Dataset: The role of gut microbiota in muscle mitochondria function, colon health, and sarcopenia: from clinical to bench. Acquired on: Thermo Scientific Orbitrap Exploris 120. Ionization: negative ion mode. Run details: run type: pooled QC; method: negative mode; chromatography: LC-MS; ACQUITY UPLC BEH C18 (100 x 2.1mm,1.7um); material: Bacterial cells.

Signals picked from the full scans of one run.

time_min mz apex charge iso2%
0.30 249.2 5.8e6 - -
0.30 203.0 5.6e6 - -
0.30 195.1 3.3e6 - -
0.31 144.0 4.3e6 - -
0.31 262.1 3.4e6 - -
0.31 194.0 2.7e6 - -
0.33 111.0 1.6e7 - -
0.33 129.1 8.8e6 - -
0.33 121.0 8.4e6 1 -
0.33 228.1 5.6e6 - -
0.33 182.0 4.5e6 - -
0.34 281.2 8.2e7 1 -
0.34 255.2 5.3e7 1 -
0.34 283.3 3.6e7 1 -
0.34 279.2 1.1e7 1 -
0.34 157.1 8.2e6 - -
0.34 253.2 6.6e6 - -
0.34 410.2 4.5e6 1 -
0.34 199.2 4.0e6 - -
0.34 293.2 3.8e6 - -
0.35 147.0 3.4e6 - -
0.36 225.1 4.6e6 1 -
0.37 259.1 6.2e7 1 -
0.37 519.2 2.9e6 1 -
0.38 221.0 4.5e6 - -
0.39 233.0 2.9e6 - -
0.40 87.0 4.1e6 - -
0.41 182.0 5.3e6 1 -
0.41 124.0 2.9e6 - -
0.43 281.2 6.0e7 1 -
0.43 255.2 5.3e7 1 1
0.43 283.3 3.1e7 1 -
0.43 413.3 1.0e7 1 -
0.43 279.2 1.0e7 1 -
0.43 253.2 6.8e6 1 -
0.43 415.3 6.1e6 1 -
0.43 258.0 5.6e6 - -
0.44 387.3 1.5e7 1 9
0.44 181.1 1.0e7 - -
0.44 191.1 8.3e6 1 -
0.44 151.0 6.8e6 1 -
0.45 242.1 1.0e7 1 -
0.45 108.0 7.3e6 - -
0.45 347.2 5.8e6 - -
0.45 225.0 4.8e6 - -
0.45 287.1 3.7e6 1 28
0.45 198.1 3.6e6 - -
0.45 149.0 3.0e6 - -
0.45 189.0 3.0e6 - -
0.46 299.3 3.1e7 1 -
0.46 225.1 1.9e7 1 27
0.46 228.1 1.8e7 1 -
0.46 171.1 1.1e7 1 5
0.46 184.1 6.9e6 1 -
0.46 297.2 5.9e6 - -
0.46 180.1 5.8e6 - -
0.46 95.0 3.9e6 - -
0.46 179.1 2.8e6 - -
0.47 259.1 2.6e8 1 3
0.47 129.1 4.1e7 1 -
0.47 157.1 2.7e7 - -
0.47 519.2 2.5e7 1 6
0.47 293.2 1.6e7 1 11
0.47 268.1 6.2e6 - -
0.47 309.1 5.2e6 1 -
0.47 161.0 3.5e6 - -
0.48 275.1 1.1e7 - -
0.48 241.1 5.3e6 - -
0.48 233.0 3.6e6 - -
0.48 319.1 3.1e6 1 -
0.49 203.1 4.9e6 - -
0.49 176.0 3.3e6 - -
0.49 214.1 2.9e6 - -
0.49 127.0 2.7e6 - -
0.49 175.0 2.7e6 - -
0.50 80.9 2.7e7 - -
0.50 78.9 2.3e7 - -
0.50 143.1 7.2e6 1 -
0.50 256.1 4.6e6 - -
0.50 213.1 4.5e6 - -
0.50 158.2 2.9e6 - -
0.50 357.1 2.7e6 1 -
0.51 348.1 3.4e6 1 -
0.54 124.0 2.2e7 - -
0.54 277.1 7.9e6 - -
0.54 234.1 7.3e6 1 -
0.54 115.0 5.7e6 1 -
0.54 190.1 4.5e6 - -
0.55 242.1 6.6e6 1 -
0.55 153.1 4.9e6 - -
0.56 286.1 3.0e6 - -
0.57 169.1 4.4e7 1 -
0.57 199.1 2.4e7 - -
0.57 125.0 1.0e7 1 -
0.57 83.0 5.9e6 1 -
0.57 221.1 4.0e6 1 -
0.58 200.1 2.3e7 1 6
0.58 203.1 1.4e7 1 -
0.58 233.1 1.1e7 - -
0.58 195.0 1.0e7 1 -
0.58 156.1 1.0e7 - -
0.58 269.1 4.4e6 1 -
0.58 224.1 2.9e6 - -
0.58 183.1 2.9e6 - -
0.59 161.0 2.2e7 1 12
0.59 299.0 7.8e6 1 -
0.60 325.1 5.2e6 1 -
0.61 101.0 2.3e7 1 -
0.61 283.1 8.0e6 1 28
0.61 315.3 7.8e6 1 -
0.61 89.0 7.3e6 - -
0.61 71.0 6.1e6 - -
0.61 119.0 3.7e6 - -
0.62 111.0 1.7e8 1 -
0.62 238.1 1.4e7 1 -
0.62 230.1 1.3e7 1 -
0.62 313.2 5.3e6 1 -
0.62 245.0 4.9e6 - -
0.62 299.2 3.8e6 1 -
0.62 244.0 3.5e6 - -
0.64 165.1 5.0e7 - -
0.64 186.1 1.3e7 1 13
0.64 115.1 6.7e6 - -
0.64 142.1 6.3e6 - -
0.64 248.1 3.3e6 - -
0.65 129.0 1.0e7 - -
0.65 272.1 8.3e6 1 -
0.65 85.0 3.7e6 - -
0.65 275.1 3.6e6 - -
0.65 242.1 3.3e6 - -
0.65 151.0 3.0e6 - -
0.65 155.1 2.9e6 - -
0.66 226.1 1.0e8 1 -
0.66 185.1 3.0e6 - -
0.67 241.1 1.0e7 - -
0.68 165.1 2.8e8 1 -
0.68 147.0 2.9e7 1 -
0.68 260.1 2.1e7 1 -
0.68 219.1 1.7e7 1 -
0.68 153.1 1.1e7 - -
0.68 407.1 1.1e7 1 -
0.68 183.1 9.0e6 - -
0.68 73.0 4.5e6 - -
0.69 263.1 3.9e6 - -
0.69 645.3 3.3e6 1 -
0.69 353.1 2.9e6 1 -
0.70 240.1 4.4e7 - -
0.70 249.1 3.6e6 1 -
0.70 401.2 3.0e6 - -
0.71 295.1 3.4e7 1 2
0.71 235.1 1.3e7 1 -
0.71 334.1 5.3e6 1 -
0.72 168.1 4.6e7 1 -
0.72 249.1 6.5e6 - -
0.72 150.1 5.4e6 - -
0.72 274.1 4.1e6 - -
0.72 689.4 3.0e6 1 -
0.75 184.1 6.1e6 - -
0.76 162.1 4.0e6 - -
0.77 215.1 3.6e6 - -
0.78 131.1 1.2e8 1 -
0.78 121.0 7.8e6 - -
0.78 153.1 4.9e6 - -
0.78 183.1 3.5e6 - -
0.78 227.1 2.9e6 - -
0.78 733.4 2.7e6 1 12
0.79 212.1 1.4e7 1 8
0.79 234.1 1.3e7 - -
0.79 244.1 1.1e7 1 -
0.79 365.1 3.3e6 - -
0.80 101.1 9.1e6 1 -
0.80 233.1 8.8e6 - -
0.81 272.1 4.8e6 1 -
0.81 216.1 4.7e6 - -
0.82 191.0 4.8e6 1 -
0.82 321.1 3.7e6 - -
0.84 161.1 4.3e6 - -
0.86 271.1 8.8e6 - -
0.86 387.1 4.4e6 1 -
0.89 299.1 2.7e6 - -
0.90 210.1 1.6e7 1 -
0.90 274.1 1.4e7 1 -
0.92 87.0 5.9e8 1 -
0.93 197.0 9.3e6 - -
0.94 241.1 2.8e6 - -
0.95 95.0 5.0e7 - -
0.97 201.0 2.8e6 - -
1.00 321.1 6.9e6 1 3
1.00 292.1 4.6e6 - -
1.01 337.1 4.9e6 1 -
1.03 233.1 9.8e7 1 -
1.03 127.0 2.8e6 - -
1.04 249.1 2.7e7 1 -
1.04 158.0 3.1e6 - -
1.07 283.1 3.6e6 1 -
1.08 200.1 1.3e7 - -
1.10 204.1 3.1e6 - -
1.11 126.0 1.8e7 - -
1.11 190.1 6.8e6 - -
1.11 113.0 4.0e6 - -
1.12 170.0 2.5e7 1 -
1.12 218.1 2.7e6 - -
1.13 161.0 3.6e6 - -
1.14 210.1 2.3e7 1 -
1.16 117.1 2.8e7 1 1
1.21 161.0 7.5e6 1 5
1.23 147.0 1.8e7 - -
1.23 235.1 3.4e6 - -
1.30 134.0 3.2e7 1 -
1.30 185.0 4.0e6 - -
1.30 391.1 3.4e6 1 -
1.32 279.0 3.8e8 1 -
1.32 281.0 1.3e8 1 -
1.32 243.1 6.5e7 1 1
1.32 312.1 1.1e7 1 -
1.32 111.0 5.1e6 - -
1.32 314.1 3.5e6 - -
1.41 327.1 3.5e6 - -
1.42 283.1 5.1e6 1 -
1.42 199.0 3.2e6 - -
1.43 135.0 4.0e7 1 -
1.43 171.0 9.8e6 - -
1.43 235.0 3.8e6 - -
1.43 173.0 3.3e6 1 -
1.47 302.1 8.5e8 1 -
1.47 304.1 2.7e8 1 1
1.49 159.0 7.6e6 1 -
1.49 240.0 6.9e6 1 -
1.49 92.9 4.6e6 - -
1.49 257.1 4.2e6 1 -
1.49 94.9 3.3e6 - -
1.49 238.0 3.1e6 - -
1.52 299.1 4.9e6 1 -
1.53 213.0 6.2e6 - -
1.57 271.1 6.5e6 - -
1.63 185.0 2.0e7 1 -
1.63 236.1 1.4e7 1 -
1.63 188.1 4.7e6 1 -
1.63 365.9 3.7e6 1 20
1.64 192.1 4.9e7 1 3
1.64 277.2 3.5e7 1 2
1.64 227.0 1.4e7 1 -
1.64 257.1 1.4e7 1 -
1.64 285.1 6.2e6 1 -
1.64 152.0 5.9e6 1 -
1.64 243.1 5.3e6 - -
1.64 166.0 4.9e6 1 -
1.64 295.1 4.5e6 1 -
1.64 287.1 3.4e6 - -
1.65 249.1 1.2e7 1 9
1.65 241.1 8.8e6 1 -
1.66 202.1 1.7e7 1 -
1.66 161.0 9.9e6 - -
1.66 75.0 6.6e6 - -
1.69 206.1 2.3e7 1 -
1.70 133.1 6.6e7 1 -
1.71 269.1 2.1e7 1 -
1.71 103.0 1.1e7 1 -
1.71 328.2 1.0e7 1 -
1.71 159.0 9.4e6 - -
1.71 196.1 4.5e6 - -
1.71 283.1 4.3e6 1 -
1.72 233.1 6.6e7 1 -
1.72 309.1 1.2e7 1 -
1.72 341.1 7.9e6 1 16
1.72 342.2 6.2e6 1 5
1.72 311.1 3.8e6 - -
1.72 378.2 2.8e6 1 -
1.73 273.2 3.3e6 - -
1.75 334.0 4.0e7 1 18
1.75 220.1 4.9e6 1 24
1.76 181.1 2.2e7 - -
1.76 527.3 5.0e6 1 6
1.76 140.0 3.4e6 - -
1.77 290.1 1.4e7 1 -
1.77 326.1 9.8e6 1 -
1.78 129.0 9.3e6 - -
1.78 422.2 5.8e6 - -
1.80 263.1 2.5e7 1 1
1.80 250.1 4.7e6 1 7
1.81 243.2 3.6e7 1 -
1.81 158.1 3.3e7 - -
1.82 192.0 4.3e7 1 4
1.82 261.1 3.1e7 1 -
1.82 114.1 6.2e6 - -
1.82 182.0 4.5e6 - -
1.83 174.0 3.1e6 - -
1.84 101.0 3.8e6 1 -
1.85 215.0 1.7e7 1 -
1.85 183.1 1.0e7 - -
1.85 179.1 6.6e6 - -
1.85 217.0 6.0e6 - -
1.85 178.1 5.2e6 - -
1.85 299.1 4.8e6 1 -
1.85 316.2 3.7e6 1 -
1.85 113.0 3.1e6 - -
1.85 266.1 2.7e6 1 -
1.86 388.2 1.1e7 1 -
1.86 424.2 3.2e6 1 -
1.87 176.0 7.3e6 - -
1.87 231.1 5.2e6 - -
1.87 188.1 4.3e6 1 -
1.88 226.1 8.3e6 1 -
1.88 249.1 2.7e6 - -
1.90 172.1 3.4e7 1 -
1.90 312.2 5.5e6 1 -
1.90 130.1 4.5e6 - -
1.90 328.2 3.9e6 - -
1.90 357.1 3.0e6 - -
1.92 159.0 7.8e6 1 -
1.92 327.1 6.0e6 - -
1.93 98.0 1.1e7 - -
1.93 170.1 1.0e7 1 -
1.93 354.2 9.4e6 1 -
1.93 390.2 3.7e6 1 -
1.95 229.2 5.5e7 - -
1.95 89.0 3.4e7 1 -
1.95 177.0 2.1e7 - -
1.95 190.1 1.3e7 1 -
1.96 388.2 4.8e6 1 -
1.97 207.1 1.4e7 1 1
1.97 259.1 5.0e6 - -
1.98 229.2 1.4e8 1 1
1.98 459.3 3.6e6 1 30
1.98 372.2 3.4e6 1 -
2.01 162.0 2.7e6 - -
2.02 302.2 3.2e6 1 -
2.03 170.1 4.6e6 1 -
2.03 425.2 2.9e6 1 23
2.04 247.1 1.1e7 1 -
2.05 354.2 1.0e7 1 3
2.05 390.2 4.4e6 1 -
2.08 151.0 4.7e7 1 -
2.08 190.0 3.3e6 - -
2.08 159.0 3.3e6 - -
2.11 372.2 2.8e6 1 -
2.13 144.1 3.4e6 1 -
2.14 267.1 2.0e7 1 -
2.14 417.2 8.3e6 1 4
2.14 293.2 8.0e6 1 2
2.14 300.2 4.4e6 1 -
2.15 344.2 4.5e6 1 3
2.15 235.1 3.0e6 1 -
2.16 425.3 3.9e6 1 -
2.16 320.2 2.9e6 1 -
2.17 503.3 4.1e6 1 6
2.18 556.3 4.4e6 1 -
2.19 275.1 3.5e7 1 2
2.19 215.1 2.3e7 1 -
2.19 265.1 7.1e6 - -
2.19 551.2 5.3e6 1 -
2.19 616.3 4.5e6 1 -
2.22 340.2 1.9e7 1 -
2.22 376.2 3.3e6 1 -
2.22 201.0 3.3e6 - -
2.23 187.0 8.1e7 1 1
2.23 186.0 2.1e7 - -
2.23 409.2 3.9e6 1 -
2.24 402.1 5.4e6 - -
2.24 229.1 3.9e6 1 -
2.24 221.0 3.8e6 - -
2.24 122.0 3.2e6 - -
2.26 89.0 1.4e9 1 1
2.26 302.0 8.6e6 1 14
2.26 213.1 4.7e6 - -
2.26 87.0 3.7e6 - -
2.27 489.3 1.1e7 1 3
2.27 330.2 1.1e7 1 -
2.27 286.2 4.3e6 1 -
2.28 241.1 8.8e7 1 1
2.28 483.2 1.9e7 1 -
2.28 279.1 3.4e6 1 -
2.28 572.3 2.9e6 - -
2.28 164.1 2.7e6 - -
2.30 314.1 9.2e6 1 -
2.30 155.0 4.9e6 - -
2.32 227.1 8.6e6 1 -
2.32 265.1 3.6e6 1 -
2.33 105.0 2.9e6 - -
2.34 887.5 3.1e6 1 17
2.34 245.1 3.0e6 1 -
2.35 147.1 9.1e6 1 -
2.36 326.2 1.4e7 1 -
2.36 362.1 2.7e6 1 -
2.37 586.3 5.8e6 1 7
2.38 201.1 3.1e7 1 -
2.38 259.1 3.1e7 1 16
2.38 519.2 7.4e6 1 -
2.38 235.1 6.7e6 1 -
2.39 312.2 6.6e6 1 -
2.39 221.1 6.1e6 1 -
2.39 572.2 4.2e6 1 -
2.40 231.1 2.8e7 1 -
2.40 242.1 2.7e6 - -
2.42 286.2 8.1e6 1 -
2.42 316.2 5.4e6 1 -
2.42 300.2 2.8e6 1 -
2.45 391.2 2.8e6 1 -
2.48 227.1 7.2e7 1 -
2.48 455.2 2.4e7 1 -
